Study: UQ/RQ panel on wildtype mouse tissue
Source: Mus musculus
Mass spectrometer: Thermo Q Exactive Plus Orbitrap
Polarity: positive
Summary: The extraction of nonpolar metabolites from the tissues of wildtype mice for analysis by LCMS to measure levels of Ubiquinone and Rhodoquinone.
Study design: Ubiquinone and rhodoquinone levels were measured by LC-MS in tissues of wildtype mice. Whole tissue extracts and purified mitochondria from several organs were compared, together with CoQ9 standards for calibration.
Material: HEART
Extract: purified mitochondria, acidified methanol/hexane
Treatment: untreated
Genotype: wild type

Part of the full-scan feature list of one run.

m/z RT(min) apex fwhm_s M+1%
874.741 2.56 1.9e4 1 -
748.617 2.56 2.8e4 4 -
798.607 2.57 1.7e4 2 -
600.496 2.57 1.4e4 3 -
716.543 2.57 1.5e4 21 -
722.506 2.58 1.7e4 17 -
865.581 2.58 2.0e4 2 -
877.557 2.58 2.0e4 28 -
927.744 2.58 2.0e4 2 -
794.568 2.59 1.6e4 1 -
844.612 2.59 2.3e4 31 -
749.517 2.59 1.9e4 2 -
828.519 2.59 1.5e4 8 -
815.559 2.59 3.1e4 13 -
928.580 2.59 2.2e4 6 -
835.620 2.60 2.1e4 1 -
856.585 2.61 1.4e4 2 -
926.517 2.62 2.8e4 3 -
773.597 2.62 2.0e4 1 -
847.622 2.62 1.5e4 10 -
601.519 2.63 1.9e4 3 -
891.590 2.63 1.4e4 19 -
903.575 2.64 2.0e4 2 -
842.539 2.64 1.8e4 10 -
874.727 2.64 2.1e4 2 -
870.556 2.64 1.6e4 15 -
748.618 2.64 2.8e4 5 -
800.624 2.64 1.8e4 4 -
820.586 2.65 1.6e4 10 -
776.556 2.66 2.0e4 17 -
800.637 2.66 1.6e4 1 -
844.607 2.67 2.2e4 2 58
824.609 2.67 1.8e4 18 -
862.529 2.67 1.7e4 1 -
908.619 2.67 1.4e4 2 -
903.587 2.67 1.9e4 2 -
749.534 2.67 1.7e4 13 -
878.549 2.68 1.5e4 2 -
748.606 2.68 2.9e4 2 -
797.579 2.68 1.4e4 14 -
708.496 2.68 2.4e4 6 -
865.575 2.69 2.3e4 23 -
708.504 2.69 2.4e4 4 -
912.566 2.69 2.3e4 40 -
928.581 2.69 2.1e4 5 -
600.494 2.69 1.5e4 7 -
843.684 2.69 1.4e4 2 -
874.743 2.70 1.9e4 3 -
804.555 2.71 2.5e4 3 -
842.538 2.71 2.1e4 9 -
824.609 2.71 1.5e4 4 -
928.605 2.71 1.7e4 1 -
835.623 2.71 2.3e4 6 -
752.553 2.71 2.2e4 11 -
800.621 2.71 1.6e4 3 -
748.604 2.72 2.8e4 2 -
800.633 2.72 1.6e4 1 -
775.599 2.72 1.8e4 2 -
764.606 2.72 1.5e4 2 -
878.569 2.73 1.8e4 5 -
861.529 2.73 2.1e4 50 -
835.613 2.74 2.3e4 1 -
862.537 2.74 1.8e4 3 -
903.568 2.74 1.4e4 1 -
804.562 2.75 2.4e4 2 -
601.524 2.75 2.3e4 10 -
749.534 2.76 1.5e4 8 -
800.625 2.76 1.9e4 9 -
874.740 2.77 2.1e4 3 -
903.593 2.77 1.9e4 1 -
842.520 2.77 1.6e4 1 -
752.542 2.78 1.8e4 2 -
866.581 2.78 1.6e4 9 -
862.547 2.78 1.4e4 4 -
824.612 2.79 1.8e4 1 -
908.621 2.80 1.7e4 12 -
828.519 2.80 1.4e4 6 -
600.497 2.80 1.6e4 6 -
748.621 2.80 2.5e4 2 -
750.540 2.81 1.6e4 53 -
776.555 2.81 1.8e4 3 -
874.725 2.81 1.8e4 2 -
862.533 2.81 1.7e4 8 -
764.605 2.81 1.6e4 3 -
722.498 2.82 2.0e4 2 -
878.561 2.82 1.9e4 1 -
815.561 2.82 3.3e4 4 -
601.523 2.82 2.0e4 9 -
805.560 2.82 1.5e4 6 -
748.616 2.83 2.6e4 6 -
928.580 2.83 2.2e4 42 -
824.609 2.83 1.5e4 4 44
835.622 2.83 2.5e4 23 -
903.582 2.83 1.9e4 4 -
722.505 2.83 1.9e4 10 -
891.591 2.83 1.5e4 18 -
776.562 2.85 2.0e4 3 -
709.505 2.85 1.5e4 9 -
820.587 2.86 1.8e4 10 -
843.668 2.86 1.5e4 32 -
847.622 2.86 1.5e4 7 -
926.522 2.86 3.2e4 30 -
874.738 2.86 2.2e4 7 -
601.518 2.86 1.6e4 1 -
820.597 2.86 1.4e4 1 -
804.558 2.87 2.4e4 6 -
769.559 2.87 2.3e4 56 -
749.515 2.87 1.8e4 1 -
824.624 2.87 1.7e4 2 -
872.635 2.88 1.4e4 11 -
913.576 2.88 1.4e4 2 -
847.634 2.88 1.6e4 2 -
749.533 2.89 1.6e4 2 -
798.593 2.89 1.4e4 8 -
842.545 2.89 1.7e4 4 -
804.559 2.90 2.8e4 48 -
854.575 2.90 1.8e4 2 -
800.635 2.90 1.6e4 1 -
752.549 2.90 2.0e4 23 -
865.583 2.90 1.7e4 2 -
929.571 2.90 1.4e4 2 -
820.588 2.90 1.5e4 1 -
748.606 2.91 2.5e4 3 -
749.517 2.91 1.7e4 2 -
776.553 2.92 1.6e4 1 -
874.724 2.92 2.1e4 2 -
844.618 2.92 2.1e4 1 -
861.531 2.92 1.8e4 7 -
847.622 2.92 1.5e4 4 -
833.242 2.93 2.9e4 183 -
798.598 2.93 1.8e4 3 -
862.545 2.94 1.5e4 5 -
748.617 2.95 3.0e4 1 -
800.625 2.95 1.7e4 3 -
854.582 2.96 2.1e4 8 -
903.574 2.96 2.0e4 2 -
878.567 2.96 1.8e4 10 -
776.563 2.96 1.8e4 5 69
957.525 2.97 2.1e4 54 -
776.551 2.97 1.9e4 1 -
878.574 2.97 1.6e4 2 -
842.541 2.97 1.4e4 8 -
864.557 2.98 2.4e4 50 -
874.724 2.98 1.9e4 2 -
903.589 2.98 1.9e4 2 -
748.606 2.98 2.4e4 6 -
877.556 2.98 2.0e4 14 -
927.524 2.98 2.0e4 20 -
748.621 2.98 2.4e4 1 -
824.610 2.99 1.7e4 55 -
749.533 2.99 1.5e4 4 -
927.756 2.99 2.5e4 11 -
932.533 2.99 1.4e4 4 88
881.610 3.00 2.6e4 32 -
854.587 3.00 1.7e4 3 -
749.517 3.00 1.8e4 2 -
843.682 3.00 1.4e4 4 -
872.630 3.00 1.4e4 6 -
776.549 3.01 1.7e4 3 -
903.576 3.02 1.9e4 3 -
820.599 3.02 1.4e4 5 -
874.505 3.04 1.5e4 5 -
844.611 3.06 2.2e4 27 -
930.601 3.08 1.6e4 52 -
874.741 3.11 1.9e4 10 -
776.560 3.12 1.9e4 12 -
932.539 3.13 1.4e4 6 -
752.555 3.15 1.8e4 5 -
797.578 3.15 1.4e4 28 -
926.528 3.16 3.0e4 4 -
835.632 3.19 1.9e4 5 -
800.627 3.19 1.7e4 19 -
908.621 3.19 1.5e4 42 -
842.549 3.22 1.6e4 14 -
801.674 3.23 1.7e4 65 56
847.623 3.24 1.5e4 25 -
773.590 3.25 1.9e4 33 -
835.616 3.25 1.8e4 8 -
926.520 3.26 2.9e4 11 -
913.571 3.26 1.6e4 25 -
842.537 3.26 1.4e4 4 -
820.586 3.27 1.4e4 22 -
601.523 3.28 2.1e4 26 -
749.534 3.28 1.5e4 12 -
748.623 3.29 2.3e4 12 -
861.524 3.29 1.4e4 10 -
752.555 3.30 1.8e4 7 -
874.729 3.34 2.3e4 5 -
913.576 3.35 1.5e4 13 -
878.569 3.38 1.8e4 25 -
800.634 3.38 1.7e4 7 -
927.761 3.39 2.4e4 6 -
801.689 3.40 2.0e4 8 -
933.540 3.41 1.4e4 17 -
776.558 3.45 2.2e4 20 -
903.583 3.46 2.6e4 26 -
912.562 3.47 2.1e4 31 -
860.518 3.48 2.3e4 10 -
600.494 3.48 1.9e4 14 -
764.601 3.51 1.4e4 7 -
